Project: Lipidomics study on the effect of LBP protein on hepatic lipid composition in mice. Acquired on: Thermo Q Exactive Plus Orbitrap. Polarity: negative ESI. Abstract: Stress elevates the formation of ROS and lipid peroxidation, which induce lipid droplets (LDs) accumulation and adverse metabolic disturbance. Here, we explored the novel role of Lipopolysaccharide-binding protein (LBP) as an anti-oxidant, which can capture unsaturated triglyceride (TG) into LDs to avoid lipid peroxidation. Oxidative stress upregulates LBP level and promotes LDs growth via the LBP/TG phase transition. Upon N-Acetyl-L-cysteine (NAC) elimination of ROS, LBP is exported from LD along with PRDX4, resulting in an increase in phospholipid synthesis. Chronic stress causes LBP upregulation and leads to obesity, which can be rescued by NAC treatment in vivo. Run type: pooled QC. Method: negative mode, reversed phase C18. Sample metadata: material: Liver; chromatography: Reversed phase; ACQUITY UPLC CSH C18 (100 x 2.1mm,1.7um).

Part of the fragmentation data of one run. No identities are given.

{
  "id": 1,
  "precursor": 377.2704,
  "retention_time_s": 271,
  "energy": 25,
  "peakList": [[110.934, 35], [161.045, 56], [174.954, 68], [240.926, 100], [279.007, 40], [286.885, 47]]
}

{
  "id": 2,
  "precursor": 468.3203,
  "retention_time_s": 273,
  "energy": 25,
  "peakList": [[108.880, 1], [117.078, 1], [118.033, 1], [207.954, 1], [210.947, 3], [227.037, 4], [228.959, 3], [268.914, 1], [283.868, 1], [352.072, 1], [422.186, 2], [440.196, 4], [468.320, 100]]
}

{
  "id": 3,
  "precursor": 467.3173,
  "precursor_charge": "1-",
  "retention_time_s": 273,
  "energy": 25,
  "peakList": [[174.955, 3], [194.921, 1], [210.948, 6], [228.958, 4], [262.936, 3], [421.181, 2], [439.192, 7], [467.316, 100]]
}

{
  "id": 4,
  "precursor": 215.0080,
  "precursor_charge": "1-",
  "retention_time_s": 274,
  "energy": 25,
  "peakList": [[214.959, 1], [215.008, 100], [215.056, 1], [215.126, 1]]
}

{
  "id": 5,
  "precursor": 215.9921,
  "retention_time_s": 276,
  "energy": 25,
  "peakList": [[144.007, 3], [157.862, 1], [215.992, 100]]
}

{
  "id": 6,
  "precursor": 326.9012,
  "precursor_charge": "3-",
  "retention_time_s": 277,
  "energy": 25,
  "peakList": [[102.947, 16], [112.984, 4], [146.900, 5], [146.937, 100], [174.954, 8], [190.926, 96], [227.455, 8], [301.544, 6]]
}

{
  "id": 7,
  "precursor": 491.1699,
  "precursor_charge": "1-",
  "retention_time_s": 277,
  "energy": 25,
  "peakList": [[216.921, 15], [234.931, 100], [491.169, 10]]
}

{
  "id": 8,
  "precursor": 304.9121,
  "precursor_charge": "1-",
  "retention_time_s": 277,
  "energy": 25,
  "peakList": [[146.959, 16], [158.977, 4], [174.954, 100]]
}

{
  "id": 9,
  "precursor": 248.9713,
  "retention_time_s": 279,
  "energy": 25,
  "peakList": [[112.984, 68], [180.910, 34], [248.971, 100]]
}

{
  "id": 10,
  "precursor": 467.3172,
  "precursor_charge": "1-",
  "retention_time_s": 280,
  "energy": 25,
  "peakList": [[116.835, 1], [149.000, 1], [154.898, 1], [169.179, 1], [174.954, 4], [184.950, 2], [210.947, 6], [228.958, 3], [231.105, 1], [262.935, 6], [421.179, 2], [439.193, 7], [467.316, 100]]
}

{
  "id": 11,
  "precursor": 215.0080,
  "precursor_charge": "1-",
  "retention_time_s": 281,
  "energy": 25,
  "peakList": [[214.959, 1], [215.008, 100], [215.047, 1], [215.057, 1]]
}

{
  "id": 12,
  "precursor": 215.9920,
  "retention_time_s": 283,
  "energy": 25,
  "peakList": [[144.007, 3], [157.862, 1], [215.992, 100]]
}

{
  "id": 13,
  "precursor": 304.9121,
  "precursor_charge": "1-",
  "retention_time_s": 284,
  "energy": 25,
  "peakList": [[146.959, 19], [158.977, 5], [174.954, 100]]
}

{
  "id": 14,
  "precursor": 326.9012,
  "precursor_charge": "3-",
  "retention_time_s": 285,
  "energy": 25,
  "peakList": [[102.947, 16], [112.984, 5], [146.937, 100], [174.954, 10], [190.889, 4], [190.926, 85], [227.750, 6], [282.852, 4]]
}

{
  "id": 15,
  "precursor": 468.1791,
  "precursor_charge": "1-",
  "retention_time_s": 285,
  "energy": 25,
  "peakList": [[99.924, 42], [115.919, 48], [116.927, 39], [144.922, 25], [175.940, 32], [184.949, 58], [227.011, 50], [259.911, 22], [412.191, 100], [422.199, 29], [423.182, 41], [424.189, 87], [455.171, 65]]
}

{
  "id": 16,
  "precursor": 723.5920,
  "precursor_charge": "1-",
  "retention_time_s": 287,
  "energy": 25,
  "peakList": [[283.262, 100], [284.266, 5], [723.592, 28]]
}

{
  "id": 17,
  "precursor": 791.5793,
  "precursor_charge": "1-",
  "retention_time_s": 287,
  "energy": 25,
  "peakList": [[283.262, 100], [283.299, 4], [284.265, 5], [723.592, 64]]
}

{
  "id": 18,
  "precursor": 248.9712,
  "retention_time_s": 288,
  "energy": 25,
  "peakList": [[112.984, 83], [180.910, 37], [248.971, 100]]
}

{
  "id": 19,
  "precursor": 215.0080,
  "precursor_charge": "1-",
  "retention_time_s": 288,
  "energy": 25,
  "peakList": [[214.958, 1], [215.008, 100], [215.056, 1], [215.126, 1]]
}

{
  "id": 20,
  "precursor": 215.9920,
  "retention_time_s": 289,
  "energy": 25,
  "peakList": [[144.007, 2], [215.992, 100]]
}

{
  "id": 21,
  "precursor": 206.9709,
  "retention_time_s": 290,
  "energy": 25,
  "peakList": [[118.991, 15], [162.981, 100], [206.971, 47]]
}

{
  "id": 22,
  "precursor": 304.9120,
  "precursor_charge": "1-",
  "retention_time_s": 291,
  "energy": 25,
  "peakList": [[146.959, 18], [158.976, 4], [174.954, 100]]
}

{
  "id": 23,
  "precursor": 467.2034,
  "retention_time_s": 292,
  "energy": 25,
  "peakList": [[132.105, 6], [152.044, 6], [156.954, 5], [174.954, 18], [184.948, 100], [231.951, 7], [237.891, 5], [262.936, 33], [276.893, 5], [421.193, 33], [439.205, 14], [467.203, 16]]
}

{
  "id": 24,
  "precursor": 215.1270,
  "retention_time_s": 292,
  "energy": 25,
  "peakList": [[214.958, 1], [215.008, 100], [215.047, 1], [215.056, 1], [215.126, 1]]
}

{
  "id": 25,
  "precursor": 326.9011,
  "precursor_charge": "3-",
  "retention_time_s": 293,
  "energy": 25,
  "peakList": [[102.947, 19], [112.984, 5], [146.937, 100], [174.954, 10], [190.927, 94], [229.959, 6], [258.916, 4], [282.851, 7], [307.237, 4]]
}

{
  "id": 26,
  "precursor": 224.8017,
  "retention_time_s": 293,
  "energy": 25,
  "peakList": [[126.903, 6], [224.802, 100]]
}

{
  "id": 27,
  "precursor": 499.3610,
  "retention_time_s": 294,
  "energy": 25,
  "peakList": [[125.096, 100], [158.976, 16], [164.926, 17], [174.954, 21], [187.096, 61], [226.965, 20], [243.122, 55], [250.897, 17], [255.231, 94], [261.133, 52], [294.887, 89], [304.912, 17], [362.879, 17], [499.365, 60]]
}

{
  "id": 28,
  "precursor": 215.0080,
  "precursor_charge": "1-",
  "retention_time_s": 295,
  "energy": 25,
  "peakList": [[214.959, 1], [215.008, 100], [215.047, 1], [215.057, 1], [215.126, 1]]
}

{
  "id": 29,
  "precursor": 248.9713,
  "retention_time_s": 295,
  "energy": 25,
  "peakList": [[112.984, 55], [180.910, 25], [248.971, 100]]
}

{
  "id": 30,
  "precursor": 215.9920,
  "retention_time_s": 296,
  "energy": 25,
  "peakList": [[144.007, 2], [215.991, 100]]
}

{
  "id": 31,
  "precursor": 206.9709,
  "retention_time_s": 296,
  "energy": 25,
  "peakList": [[118.991, 15], [162.981, 100], [206.971, 49]]
}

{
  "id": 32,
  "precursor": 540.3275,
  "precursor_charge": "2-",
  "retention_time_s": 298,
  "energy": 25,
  "peakList": [[231.571, 4], [255.231, 53], [480.306, 100], [540.321, 5]]
}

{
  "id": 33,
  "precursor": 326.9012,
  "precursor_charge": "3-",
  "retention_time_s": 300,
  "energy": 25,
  "peakList": [[102.947, 13], [112.984, 5], [126.216, 4], [144.392, 5], [146.901, 5], [146.937, 96], [167.182, 5], [174.954, 9], [190.926, 100], [227.084, 8], [258.914, 5], [282.850, 8], [284.643, 5], [301.524, 6], [301.557, 6], [339.962, 4], [359.095, 4], [541.654, 5], [736.312, 5], [753.396, 5]]
}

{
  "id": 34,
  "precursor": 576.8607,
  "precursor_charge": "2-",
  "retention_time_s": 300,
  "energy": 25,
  "peakList": [[120.057, 4], [140.011, 7], [174.955, 12], [197.214, 5], [217.741, 5], [230.465, 6], [241.358, 4], [263.406, 4], [294.885, 6], [301.545, 5], [304.912, 100], [372.900, 9], [440.826, 9], [508.351, 33]]
}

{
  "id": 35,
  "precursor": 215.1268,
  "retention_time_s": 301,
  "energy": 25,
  "peakList": [[214.958, 1], [215.008, 100], [215.126, 1]]
}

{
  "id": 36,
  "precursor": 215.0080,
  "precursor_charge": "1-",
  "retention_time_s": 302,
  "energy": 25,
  "peakList": [[214.959, 1], [215.008, 100], [215.047, 1], [215.056, 1], [215.127, 1]]
}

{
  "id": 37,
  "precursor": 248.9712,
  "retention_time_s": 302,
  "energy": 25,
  "peakList": [[112.984, 92], [180.910, 41], [248.971, 100]]
}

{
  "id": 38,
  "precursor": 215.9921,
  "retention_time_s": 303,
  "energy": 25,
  "peakList": [[144.007, 2], [215.991, 100]]
}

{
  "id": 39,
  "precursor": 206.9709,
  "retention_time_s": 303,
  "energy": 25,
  "peakList": [[118.991, 14], [162.981, 100], [206.971, 45]]
}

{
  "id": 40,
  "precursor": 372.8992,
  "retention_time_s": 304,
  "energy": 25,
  "peakList": [[106.900, 4], [174.954, 100], [201.792, 4], [227.801, 14], [273.262, 5], [304.876, 7], [304.912, 67]]
}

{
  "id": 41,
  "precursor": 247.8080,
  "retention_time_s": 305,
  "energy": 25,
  "peakList": [[230.653, 3], [247.808, 100]]
}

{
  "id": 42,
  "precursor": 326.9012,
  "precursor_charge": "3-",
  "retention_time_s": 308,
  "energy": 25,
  "peakList": [[91.158, 5], [98.269, 4], [102.947, 12], [112.984, 5], [130.555, 4], [146.900, 7], [146.937, 100], [174.955, 11], [190.927, 83], [191.174, 4], [205.500, 4], [258.914, 5], [282.850, 7]]
}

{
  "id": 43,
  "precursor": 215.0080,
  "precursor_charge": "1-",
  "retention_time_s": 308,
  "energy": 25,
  "peakList": [[214.958, 1], [215.008, 100], [215.126, 1]]
}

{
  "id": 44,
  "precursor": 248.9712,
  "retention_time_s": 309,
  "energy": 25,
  "peakList": [[112.984, 60], [180.910, 26], [248.971, 100]]
}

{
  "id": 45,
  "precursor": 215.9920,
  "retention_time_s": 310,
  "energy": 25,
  "peakList": [[144.007, 2], [215.991, 100]]
}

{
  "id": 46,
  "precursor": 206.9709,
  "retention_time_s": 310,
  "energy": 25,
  "peakList": [[118.991, 14], [162.981, 100], [206.971, 45]]
}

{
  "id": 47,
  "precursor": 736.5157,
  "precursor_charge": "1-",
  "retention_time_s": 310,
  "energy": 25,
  "peakList": [[81.834, 3], [81.839, 2], [167.205, 1], [228.731, 2], [301.535, 1], [736.515, 100]]
}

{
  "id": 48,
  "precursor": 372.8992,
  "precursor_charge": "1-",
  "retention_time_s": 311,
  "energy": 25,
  "peakList": [[87.334, 5], [98.261, 5], [108.765, 5], [129.186, 5], [174.954, 100], [249.703, 5], [301.544, 5], [304.912, 51]]
}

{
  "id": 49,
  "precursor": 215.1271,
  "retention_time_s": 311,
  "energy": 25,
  "peakList": [[214.959, 1], [215.008, 100], [215.047, 1], [215.056, 1], [215.127, 1]]
}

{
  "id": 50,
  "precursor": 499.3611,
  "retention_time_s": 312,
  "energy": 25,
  "peakList": [[125.095, 100], [138.836, 12], [158.976, 14], [174.954, 25], [187.095, 47], [226.965, 16], [243.122, 36], [250.897, 19], [255.231, 84], [261.133, 63], [294.889, 54], [304.913, 13], [362.876, 14], [379.340, 9], [499.363, 42]]
}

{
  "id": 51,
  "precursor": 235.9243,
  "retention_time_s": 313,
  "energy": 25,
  "peakList": [[78.664, 12], [87.923, 14], [103.918, 100], [120.171, 11], [123.944, 16], [126.220, 10], [132.037, 12], [146.936, 19], [168.025, 67], [170.260, 13], [176.082, 12], [190.925, 26], [211.181, 12], [223.013, 11], [227.466, 30]]
}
